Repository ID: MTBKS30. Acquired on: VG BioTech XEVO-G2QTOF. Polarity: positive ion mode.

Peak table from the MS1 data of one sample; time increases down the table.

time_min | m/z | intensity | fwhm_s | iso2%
3.24 | 342.153 | 1.9e2 | 4 | -
3.24 | 711.205 | 1.3e2 | 6 | -
3.24 | 675.191 | 1.2e2 | 13 | -
3.25 | 145.049 | 4.1e2 | 7 | -
3.25 | 403.158 | 2.6e2 | 4 | -
3.25 | 495.205 | 2.5e2 | 6 | -
3.25 | 127.039 | 2.2e2 | 6 | -
3.26 | 163.060 | 4.4e2 | 4 | -
3.26 | 110.019 | 3.5e2 | 8 | -
3.26 | 97.029 | 3.3e2 | 6 | -
3.26 | 446.201 | 3.1e2 | 5 | -
3.26 | 85.028 | 2.8e2 | 7 | -
3.26 | 427.146 | 2.1e2 | 7 | -
3.26 | 481.162 | 1.2e2 | 5 | -
3.26 | 151.039 | 1.1e2 | 9 | -
3.30 | 141.089 | 1.7e2 | 9 | -
3.30 | 369.125 | 1.7e2 | 8 | -
3.30 | 147.119 | 1.4e2 | 8 | -
3.31 | 182.080 | 4.2e2 | 6 | -
3.31 | 193.079 | 1.9e2 | 6 | -
3.31 | 652.243 | 1.6e2 | 11 | -
3.31 | 666.211 | 1.4e2 | 11 | -
3.32 | 245.097 | 2.3e2 | 5 | -
3.32 | 871.227 | 2.2e2 | 10 | -
3.32 | 111.019 | 2.2e2 | 21 | -
3.32 | 359.167 | 1.7e2 | 7 | -
3.32 | 528.194 | 1.5e2 | 7 | -
3.32 | 190.956 | 1.2e2 | 14 | -
3.34 | 167.107 | 2.9e2 | 10 | -
3.34 | 471.239 | 2.3e2 | 10 | -
3.34 | 131.049 | 2.1e2 | 8 | -
3.34 | 153.126 | 1.9e2 | 18 | -
3.34 | 154.988 | 1.7e2 | 9 | -
3.34 | 186.956 | 1.6e2 | 11 | -
3.34 | 211.129 | 1.5e2 | 8 | -
3.35 | 191.108 | 3.9e2 | 9 | -
3.35 | 481.179 | 2.9e2 | 3 | -
3.35 | 109.101 | 2.7e2 | 7 | -
3.35 | 199.140 | 1.7e2 | 4 | -
3.37 | 173.131 | 3.2e2 | 6 | -
3.37 | 191.141 | 3.0e2 | 9 | -
3.37 | 199.128 | 1.8e2 | 4 | -
3.37 | 157.076 | 1.7e2 | 7 | -
3.39 | 157.050 | 4.6e2 | 6 | -
3.39 | 762.113 | 4.5e2 | 5 | -
3.39 | 129.054 | 3.1e2 | 5 | -
3.39 | 139.038 | 3.0e2 | 7 | -
3.39 | 707.170 | 2.3e2 | 6 | -
3.39 | 517.147 | 2.0e2 | 9 | -
3.39 | 369.086 | 1.4e2 | 7 | -
3.42 | 705.180 | 1.6e2 | 12 | -
3.44 | 227.170 | 2.7e2 | 12 | -
3.44 | 479.143 | 1.9e2 | 8 | -
3.46 | 151.074 | 4.5e2 | 4 | -
3.46 | 145.100 | 3.9e2 | 4 | -
3.46 | 123.117 | 3.3e2 | 8 | -
3.46 | 955.283 | 2.8e2 | 13 | -
3.46 | 165.090 | 2.6e2 | 12 | -
3.46 | 479.161 | 2.5e2 | 7 | -
3.46 | 427.176 | 1.3e2 | 9 | -
3.48 | 121.102 | 4.7e2 | 4 | -
3.48 | 107.085 | 4.0e2 | 8 | -
3.48 | 137.094 | 3.6e2 | 8 | -
3.48 | 133.100 | 2.5e2 | 4 | -
3.48 | 295.100 | 2.2e2 | 12 | -
3.48 | 130.048 | 2.2e2 | 5 | -
3.48 | 404.223 | 1.7e2 | 7 | -
3.48 | 125.096 | 1.5e2 | 10 | -
3.48 | 193.120 | 1.3e2 | 15 | -
3.49 | 369.182 | 3.8e2 | 9 | -
3.49 | 499.199 | 3.7e2 | 5 | -
3.49 | 427.159 | 3.0e2 | 9 | -
3.49 | 669.248 | 3.0e2 | 6 | -
3.49 | 596.170 | 2.9e2 | 7 | -
3.49 | 141.092 | 1.9e2 | 7 | -
3.49 | 167.110 | 1.6e2 | 6 | -
3.51 | 131.085 | 3.0e2 | 5 | -
3.55 | 636.239 | 4.4e2 | 8 | -
3.55 | 182.982 | 2.2e2 | 16 | -
3.55 | 128.950 | 1.7e2 | 24 | -
3.55 | 137.058 | 1.6e2 | 13 | -
3.55 | 113.966 | 1.3e2 | 11 | -
3.56 | 999.342 | 3.2e2 | 2 | -
3.56 | 169.973 | 1.6e2 | 11 | -
3.56 | 183.101 | 1.6e2 | 9 | -
3.56 | 409.131 | 1.6e2 | 14 | -
3.58 | 205.122 | 1.7e2 | 6 | -
3.58 | 330.131 | 3.0e2 | 3 | -
3.58 | 709.226 | 1.8e2 | 10 | -
3.58 | 551.181 | 1.5e2 | 8 | -
3.58 | 353.078 | 1.5e2 | 6 | -
3.58 | 253.179 | 1.5e2 | 6 | -
3.58 | 139.111 | 1.4e2 | 13 | -
3.58 | 803.213 | 1.3e2 | 4 | -
3.59 | 402.158 | 4.8e2 | 3 | -
3.59 | 625.178 | 3.2e2 | 3 | -
3.59 | 271.633 | 2.1e2 | 2 | -
3.59 | 368.176 | 2.0e2 | 3 | -
3.59 | 241.141 | 1.4e2 | 3 | -
3.60 | 351.114 | 3.0e2 | 6 | -
3.60 | 725.249 | 2.4e2 | 9 | -
3.60 | 637.245 | 1.8e2 | 3 | -
3.60 | 711.285 | 1.4e2 | 5 | -
3.60 | 371.207 | 1.3e2 | 10 | -
3.61 | 289.079 | 4.6e2 | 4 | -
3.61 | 235.096 | 4.1e2 | 3 | -
3.61 | 781.236 | 3.8e2 | 4 | -
3.61 | 225.146 | 3.5e2 | 7 | -
3.61 | 109.099 | 2.0e2 | 3 | -
3.61 | 373.131 | 1.6e2 | 12 | -
3.61 | 158.004 | 1.3e2 | 11 | -
3.62 | 224.164 | 3.7e2 | 7 | -
3.62 | 319.118 | 1.4e2 | 4 | -
3.62 | 191.144 | 4.2e2 | 18 | -
3.62 | 130.966 | 3.8e2 | 15 | -
3.62 | 251.135 | 2.1e2 | 11 | -
3.62 | 199.988 | 1.5e2 | 5 | -
3.63 | 182.986 | 1.8e2 | 15 | -
3.63 | 584.228 | 1.3e2 | 6 | -
3.64 | 449.110 | 4.1e2 | 10 | -
3.64 | 935.240 | 3.3e2 | 6 | -
3.64 | 105.069 | 1.3e2 | 5 | -
3.64 | 626.299 | 1.2e2 | 6 | -
3.65 | 606.262 | 3.5e2 | 6 | -
3.65 | 668.250 | 2.0e2 | 5 | -
3.65 | 169.978 | 1.7e2 | 15 | -
3.65 | 493.587 | 1.2e2 | 5 | -
3.66 | 636.237 | 4.3e2 | 6 | -
3.66 | 183.137 | 3.1e2 | 9 | -
3.66 | 588.269 | 3.0e2 | 6 | -
3.66 | 141.955 | 2.3e2 | 6 | -
3.66 | 375.067 | 2.2e2 | 6 | -
3.66 | 139.036 | 1.2e2 | 7 | -
3.66 | 129.053 | 1.2e2 | 7 | -
3.69 | 169.123 | 2.9e2 | 5 | -
3.69 | 604.259 | 2.4e2 | 5 | -
3.69 | 167.107 | 2.0e2 | 10 | -
3.69 | 154.990 | 1.7e2 | 17 | -
3.69 | 606.281 | 1.6e2 | 7 | -
3.69 | 636.215 | 1.4e2 | 6 | -
3.69 | 549.167 | 1.4e2 | 10 | -
3.69 | 449.089 | 1.4e2 | 7 | -
3.69 | 594.276 | 1.3e2 | 5 | -
3.69 | 293.100 | 1.3e2 | 4 | -
3.71 | 455.134 | 3.6e2 | 5 | -
3.71 | 677.256 | 1.6e2 | 5 | -
3.71 | 675.233 | 1.3e2 | 8 | -
3.72 | 665.225 | 3.9e2 | 7 | -
3.72 | 515.226 | 3.2e2 | 4 | -
3.72 | 393.074 | 2.2e2 | 5 | -
3.72 | 175.061 | 2.0e2 | 7 | -
3.72 | 131.083 | 1.7e2 | 6 | -
3.72 | 158.005 | 1.4e2 | 9 | -
3.73 | 625.276 | 3.4e2 | 12 | -
3.73 | 622.269 | 3.0e2 | 7 | -
3.73 | 147.116 | 2.1e2 | 8 | -
3.73 | 704.277 | 1.8e2 | 7 | -
3.73 | 588.245 | 1.5e2 | 8 | -
3.73 | 357.154 | 1.5e2 | 5 | -
3.73 | 648.225 | 1.5e2 | 5 | -
3.73 | 559.169 | 1.4e2 | 4 | -
3.73 | 506.103 | 1.4e2 | 5 | -
3.73 | 149.095 | 1.2e2 | 6 | -
3.74 | 425.156 | 4.8e2 | 6 | -
3.74 | 209.115 | 3.5e2 | 8 | -
3.74 | 465.097 | 3.1e2 | 5 | -
3.74 | 919.238 | 3.0e2 | 5 | -
3.74 | 549.262 | 2.5e2 | 5 | -
3.74 | 223.128 | 1.8e2 | 7 | -
3.74 | 576.257 | 1.3e2 | 8 | -
3.76 | 549.245 | 4.0e2 | 5 | -
3.76 | 449.101 | 2.6e2 | 6 | -
3.76 | 852.289 | 2.4e2 | 8 | -
3.76 | 623.248 | 2.0e2 | 4 | -
3.77 | 465.108 | 2.6e2 | 6 | -
3.77 | 855.310 | 2.4e2 | 8 | -
3.77 | 227.128 | 2.3e2 | 6 | -
3.77 | 186.955 | 1.9e2 | 12 | -
3.77 | 373.109 | 1.9e2 | 6 | -
3.77 | 127.039 | 1.8e2 | 5 | -
3.77 | 695.224 | 1.5e2 | 6 | -
3.77 | 85.027 | 1.2e2 | 4 | -
3.78 | 145.048 | 3.8e2 | 5 | -
3.78 | 105.034 | 2.7e2 | 4 | -
3.78 | 107.085 | 1.9e2 | 5 | -
3.78 | 919.267 | 1.6e2 | 9 | -
3.79 | 135.116 | 2.4e2 | 7 | -
3.79 | 208.138 | 1.8e2 | 15 | -
3.79 | 133.100 | 1.5e2 | 6 | -
3.79 | 158.000 | 1.3e2 | 12 | -
3.79 | 139.075 | 1.1e2 | 6 | -
3.83 | 151.110 | 2.8e2 | 6 | -
3.85 | 517.128 | 2.4e2 | 8 | -
3.86 | 855.336 | 3.9e2 | 7 | -
3.86 | 1004.313 | 1.5e2 | 5 | -
3.86 | 509.189 | 1.2e2 | 13 | -
3.88 | 240.155 | 1.4e2 | 5 | -
3.90 | 429.166 | 3.0e2 | 11 | -
3.90 | 1080.443 | 2.7e2 | 5 | -
3.90 | 623.273 | 2.7e2 | 6 | -
3.92 | 130.965 | 3.2e2 | 7 | -
3.92 | 626.285 | 3.0e2 | 11 | -
3.92 | 622.260 | 3.0e2 | 14 | -
3.92 | 169.976 | 2.3e2 | 13 | -
3.92 | 153.128 | 1.4e2 | 18 | -
3.92 | 171.991 | 1.4e2 | 11 | -
3.96 | 163.039 | 4.9e2 | 13 | -
3.96 | 223.129 | 2.9e2 | 5 | -
3.96 | 622.240 | 1.3e2 | 7 | -
3.97 | 889.280 | 3.9e2 | 7 | -
3.97 | 835.282 | 3.6e2 | 10 | -
3.97 | 251.165 | 2.9e2 | 8 | -
3.97 | 680.209 | 2.4e2 | 8 | -
3.97 | 181.118 | 1.4e2 | 14 | -
3.97 | 149.097 | 1.2e2 | 6 | -
3.99 | 343.084 | 3.8e2 | 8 | -
3.99 | 372.210 | 3.4e2 | 11 | -
3.99 | 151.111 | 3.0e2 | 13 | -
3.99 | 253.141 | 2.5e2 | 6 | -
3.99 | 192.144 | 2.5e2 | 9 | -
3.99 | 604.253 | 2.1e2 | 11 | -
3.99 | 589.271 | 1.4e2 | 11 | -
3.99 | 155.107 | 1.4e2 | 4 | -
4.00 | 664.188 | 2.8e2 | 7 | -
4.00 | 572.215 | 2.1e2 | 10 | -
4.00 | 855.308 | 1.8e2 | 4 | -
4.00 | 161.132 | 1.5e2 | 5 | -
4.02 | 688.268 | 2.3e2 | 8 | -
4.02 | 417.154 | 2.2e2 | 5 | -
4.02 | 435.162 | 2.2e2 | 6 | -
4.04 | 572.268 | 3.0e2 | 5 | -
4.04 | 207.065 | 2.1e2 | 8 | -
4.04 | 147.115 | 1.3e2 | 18 | -
4.04 | 576.285 | 1.2e2 | 9 | -
4.05 | 227.169 | 4.4e2 | 8 | -
4.05 | 186.955 | 3.4e2 | 10 | -
4.05 | 181.086 | 2.8e2 | 7 | -
4.05 | 852.292 | 2.7e2 | 8 | -
4.05 | 135.115 | 2.3e2 | 13 | -
4.05 | 563.208 | 1.4e2 | 9 | -
4.05 | 183.136 | 1.4e2 | 18 | -
4.05 | 221.151 | 1.3e2 | 10 | -
4.09 | 503.255 | 4.4e2 | 9 | -
4.09 | 535.276 | 3.1e2 | 7 | -
4.11 | 210.157 | 4.4e2 | 11 | -
4.11 | 110.019 | 3.8e2 | 10 | -
4.11 | 448.099 | 3.3e2 | 7 | -
4.11 | 163.147 | 3.0e2 | 5 | -
4.11 | 182.983 | 2.5e2 | 16 | -
4.11 | 982.392 | 1.7e2 | 6 | -
4.13 | 578.329 | 3.7e2 | 11 | -
4.13 | 579.325 | 2.5e2 | 10 | -
4.13 | 173.131 | 2.3e2 | 10 | -
4.13 | 353.198 | 1.4e2 | 5 | -
4.15 | 448.109 | 1.8e2 | 10 | -
4.15 | 355.108 | 1.7e2 | 15 | -
4.16 | 665.209 | 2.0e2 | 8 | -
4.16 | 646.280 | 2.0e2 | 5 | -
4.16 | 197.115 | 1.9e2 | 9 | -
4.16 | 167.105 | 1.6e2 | 11 | -
4.17 | 653.158 | 4.3e2 | 6 | -
4.17 | 177.129 | 1.5e2 | 6 | -
4.17 | 401.158 | 1.3e2 | 15 | -
4.17 | 165.127 | 1.2e2 | 8 | -
4.18 | 668.236 | 4.6e2 | 8 | -
4.18 | 662.254 | 3.0e2 | 14 | -
4.21 | 163.037 | 4.7e2 | 11 | -
4.21 | 251.132 | 1.6e2 | 7 | -
4.21 | 251.188 | 1.3e2 | 4 | -
4.21 | 625.154 | 1.3e2 | 8 | -
4.23 | 496.286 | 2.7e2 | 6 | -
4.23 | 693.262 | 2.0e2 | 6 | -
4.23 | 504.246 | 1.8e2 | 10 | -
4.23 | 625.164 | 1.7e2 | 12 | -
4.23 | 158.001 | 1.7e2 | 24 | -
4.23 | 161.133 | 1.5e2 | 9 | -
4.23 | 205.119 | 1.4e2 | 9 | -
4.24 | 581.204 | 4.0e2 | 6 | -
4.24 | 355.100 | 2.4e2 | 7 | -
4.24 | 621.263 | 2.1e2 | 5 | -
4.24 | 899.278 | 1.8e2 | 6 | -
4.25 | 634.235 | 4.4e2 | 3 | -
4.25 | 321.094 | 4.3e2 | 4 | -
4.25 | 167.033 | 2.4e2 | 5 | -
4.25 | 127.038 | 1.6e2 | 9 | -
4.25 | 233.156 | 1.2e2 | 4 | -
4.26 | 620.248 | 4.4e2 | 4 | -
4.26 | 130.065 | 4.0e2 | 5 | -
4.26 | 207.069 | 3.0e2 | 8 | -
4.26 | 695.286 | 2.6e2 | 13 | -
4.26 | 637.257 | 2.4e2 | 7 | -
4.26 | 509.191 | 2.3e2 | 3 | -
4.26 | 664.259 | 2.0e2 | 5 | -
4.26 | 839.346 | 1.8e2 | 5 | -
4.26 | 557.223 | 1.6e2 | 3 | -
4.26 | 181.121 | 1.4e2 | 27 | -
4.26 | 195.142 | 1.4e2 | 11 | -
4.26 | 646.262 | 1.2e2 | 8 | -
4.27 | 207.065 | 4.6e2 | 11 | -
4.27 | 207.140 | 4.3e2 | 9 | -
4.27 | 529.199 | 3.1e2 | 9 | -
4.27 | 193.158 | 2.3e2 | 12 | -
4.27 | 664.197 | 2.1e2 | 7 | -
4.27 | 473.188 | 1.6e2 | 14 | -
4.27 | 672.260 | 1.6e2 | 5 | -
4.27 | 654.256 | 1.4e2 | 4 | -
4.27 | 775.281 | 1.1e2 | 10 | -
4.29 | 503.256 | 2.6e2 | 4 | -
4.29 | 376.283 | 2.1e2 | 3 | -
4.29 | 293.096 | 1.4e2 | 7 | -
4.30 | 177.055 | 4.6e2 | 5 | -
4.30 | 225.152 | 3.7e2 | 6 | -
4.30 | 235.171 | 3.0e2 | 8 | -
4.30 | 141.091 | 2.3e2 | 6 | -
4.30 | 111.017 | 2.1e2 | 9 | -
4.30 | 171.991 | 1.4e2 | 15 | -
4.30 | 674.221 | 1.2e2 | 7 | -
4.32 | 251.125 | 3.2e2 | 10 | -
4.32 | 221.151 | 2.2e2 | 9 | -
4.32 | 515.217 | 2.2e2 | 7 | -
4.32 | 735.314 | 1.9e2 | 9 | -
4.32 | 417.161 | 1.8e2 | 9 | -
4.32 | 708.248 | 1.4e2 | 11 | -
4.32 | 538.215 | 1.3e2 | 10 | -
4.36 | 501.205 | 2.2e2 | 13 | -
4.36 | 709.269 | 1.4e2 | 6 | -
4.36 | 130.050 | 1.2e2 | 8 | -
4.36 | 141.957 | 1.2e2 | 24 | -
4.37 | 145.050 | 1.5e2 | 11 | -
4.37 | 113.962 | 1.4e2 | 7 | -
4.37 | 513.213 | 1.3e2 | 7 | -
4.37 | 330.139 | 1.3e2 | 8 | -
4.39 | 219.174 | 2.3e2 | 16 | -
4.39 | 706.238 | 1.8e2 | 4 | -
4.40 | 213.184 | 2.9e2 | 3 | -
4.40 | 153.127 | 2.0e2 | 8 | -
4.40 | 663.242 | 2.0e2 | 5 | -
4.40 | 235.168 | 1.6e2 | 11 | -
4.40 | 592.205 | 1.6e2 | 4 | -
4.41 | 578.278 | 4.5e2 | 11 | -
4.41 | 560.262 | 3.4e2 | 3 | -
4.41 | 664.230 | 2.3e2 | 9 | -
4.41 | 853.287 | 1.8e2 | 13 | -
4.42 | 663.224 | 3.1e2 | 4 | -
4.42 | 664.238 | 2.1e2 | 6 | -
4.42 | 314.137 | 1.8e2 | 11 | -
4.42 | 538.215 | 1.3e2 | 10 | -
4.42 | 678.272 | 1.2e2 | 8 | -
4.43 | 620.245 | 2.7e2 | 11 | -
4.43 | 171.996 | 2.3e2 | 6 | -
4.43 | 836.305 | 1.6e2 | 10 | -
4.45 | 565.206 | 3.7e2 | 4 | -
4.45 | 128.950 | 2.1e2 | 14 | -
4.45 | 793.295 | 2.1e2 | 7 | -
4.45 | 397.149 | 1.8e2 | 10 | -
4.45 | 839.342 | 1.5e2 | 5 | -
4.45 | 251.136 | 1.3e2 | 14 | -
4.48 | 706.224 | 4.6e2 | 8 | -
4.49 | 625.170 | 4.9e2 | 11 | -
4.49 | 565.222 | 2.7e2 | 9 | -
4.49 | 637.265 | 2.0e2 | 12 | -
4.51 | 372.214 | 4.5e2 | 10 | -
4.51 | 411.156 | 4.2e2 | 6 | -
4.51 | 632.185 | 3.3e2 | 8 | -
4.54 | 643.165 | 4.2e2 | 5 | -
4.54 | 491.173 | 4.0e2 | 15 | -
4.54 | 673.207 | 3.3e2 | 7 | -
4.54 | 211.166 | 3.3e2 | 8 | -
4.54 | 417.260 | 2.8e2 | 19 | -
4.54 | 1296.415 | 2.4e2 | 5 | -
4.54 | 121.100 | 2.3e2 | 5 | -
4.54 | 135.113 | 1.9e2 | 7 | -
4.54 | 147.115 | 1.8e2 | 11 | -
4.56 | 509.193 | 3.3e2 | 9 | -
4.56 | 164.035 | 2.1e2 | 7 | -
4.58 | 660.237 | 4.4e2 | 10 | -
4.58 | 163.041 | 3.5e2 | 19 | -
4.58 | 528.202 | 2.2e2 | 7 | -
4.58 | 837.286 | 1.2e2 | 11 | -
4.62 | 119.085 | 4.8e2 | 6 | -
4.62 | 217.160 | 1.3e2 | 12 | -
4.63 | 643.249 | 2.5e2 | 13 | -
4.63 | 430.206 | 2.4e2 | 4 | -
4.63 | 233.152 | 2.0e2 | 17 | -
4.63 | 647.262 | 1.6e2 | 11 | -
4.63 | 236.143 | 1.4e2 | 6 | -
4.63 | 128.950 | 1.2e2 | 4 | -
4.63 | 664.264 | 1.2e2 | 9 | -
4.65 | 635.239 | 4.8e2 | 13 | -
4.65 | 605.249 | 4.2e2 | 15 | -
4.67 | 495.199 | 1.6e2 | 7 | -
4.69 | 684.198 | 1.6e2 | 7 | -
4.69 | 501.196 | 1.3e2 | 8 | -
4.70 | 688.211 | 4.0e2 | 10 | -
4.70 | 539.342 | 3.1e2 | 7 | -
4.70 | 175.149 | 2.7e2 | 9 | -
4.70 | 649.296 | 2.0e2 | 16 | -
4.70 | 201.163 | 1.6e2 | 9 | -
4.74 | 787.299 | 4.7e2 | 6 | -
4.74 | 499.229 | 2.5e2 | 6 | -
